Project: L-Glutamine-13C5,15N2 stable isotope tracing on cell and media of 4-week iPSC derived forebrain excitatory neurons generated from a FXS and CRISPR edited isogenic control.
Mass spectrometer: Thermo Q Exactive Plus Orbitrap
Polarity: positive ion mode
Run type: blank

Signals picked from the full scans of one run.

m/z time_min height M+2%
98.060 7.66 1.0e6 -
250.051 7.66 1.0e6 -
282.149 7.66 5.2e5 -
127.039 7.66 4.8e5 -
260.072 7.66 4.2e5 -
264.054 7.66 3.6e5 -
638.244 7.66 3.2e5 -
268.104 7.66 2.6e5 -
250.568 7.66 2.5e5 -
328.139 7.66 2.2e5 -
236.113 7.66 2.2e5 -
275.104 7.66 1.7e5 -
174.076 7.66 1.7e5 -
99.045 7.66 1.6e5 -
159.076 7.66 1.4e5 -
140.126 7.66 1.4e5 -
97.029 7.69 8.2e5 -
145.050 7.69 7.5e5 -
356.155 7.69 7.2e5 -
178.071 7.69 6.6e5 -
109.029 7.69 3.1e5 -
216.087 7.69 3.0e5 -
208.082 7.69 2.9e5 -
395.088 7.69 2.7e5 -
145.069 7.69 2.7e5 -
368.135 7.69 1.6e5 -
124.024 7.69 1.4e5 -
176.092 7.71 9.9e5 -
161.092 7.71 9.4e5 -
476.191 7.71 9.4e5 -
244.079 7.71 8.9e5 -
498.174 7.71 7.7e5 -
97.076 7.71 7.4e5 -
307.026 7.71 4.9e5 -
379.102 7.71 4.4e5 -
221.063 7.71 3.7e5 -
548.199 7.71 3.1e5 -
759.213 7.71 2.7e5 -
455.223 7.71 2.2e5 -
75.058 7.71 2.2e5 -
579.151 7.71 2.1e5 -
190.071 7.71 2.0e5 -
341.174 7.71 1.9e5 -
73.077 7.71 1.8e5 -
189.123 7.71 1.5e5 -
747.226 7.71 1.5e5 -
130.123 7.71 1.1e5 -
407.075 7.74 9.6e5 -
213.090 7.74 9.1e5 -
125.071 7.74 7.8e5 -
302.114 7.74 7.1e5 -
585.174 7.74 6.6e5 -
488.178 7.74 6.4e5 -
308.115 7.74 5.9e5 -
374.159 7.74 4.8e5 -
113.071 7.74 4.4e5 -
309.165 7.74 4.2e5 -
411.133 7.74 4.1e5 -
184.097 7.74 4.1e5 -
143.082 7.74 3.8e5 -
81.034 7.74 2.5e5 -
406.079 7.74 2.5e5 -
281.030 7.74 2.4e5 -
155.082 7.74 2.0e5 -
218.060 7.74 1.8e5 -
469.079 7.74 1.4e5 -
124.079 7.76 6.6e5 -
121.063 7.76 5.6e5 -
238.108 7.76 4.4e5 -
163.060 7.76 3.1e5 -
133.097 7.76 2.6e5 -
155.118 7.76 2.2e5 -
758.218 7.76 1.7e5 -
240.137 7.76 1.5e5 -
158.030 7.76 1.2e5 -
365.105 7.78 5.2e5 -
120.057 7.78 3.8e5 -
181.028 7.78 2.9e5 -
77.071 7.78 2.6e5 -
214.012 7.78 1.8e5 -
106.069 7.78 1.7e5 -
97.042 7.78 1.2e5 -
297.133 7.81 8.1e5 -
316.203 7.81 5.0e5 -
532.194 7.81 3.5e5 -
219.134 7.81 2.1e5 -
259.573 7.81 1.9e5 -
89.055 7.83 9.0e5 -
232.085 7.83 6.0e5 -
298.147 7.83 4.4e5 -
199.056 7.83 3.8e5 -
391.089 7.83 2.4e5 -
75.057 7.83 2.3e5 -
180.062 7.83 2.1e5 -
350.149 7.83 1.8e5 -
83.050 7.83 1.7e5 -
74.062 7.83 1.7e5 -
141.066 7.83 1.6e5 -
212.569 7.83 1.5e5 -
112.051 7.83 1.2e5 -
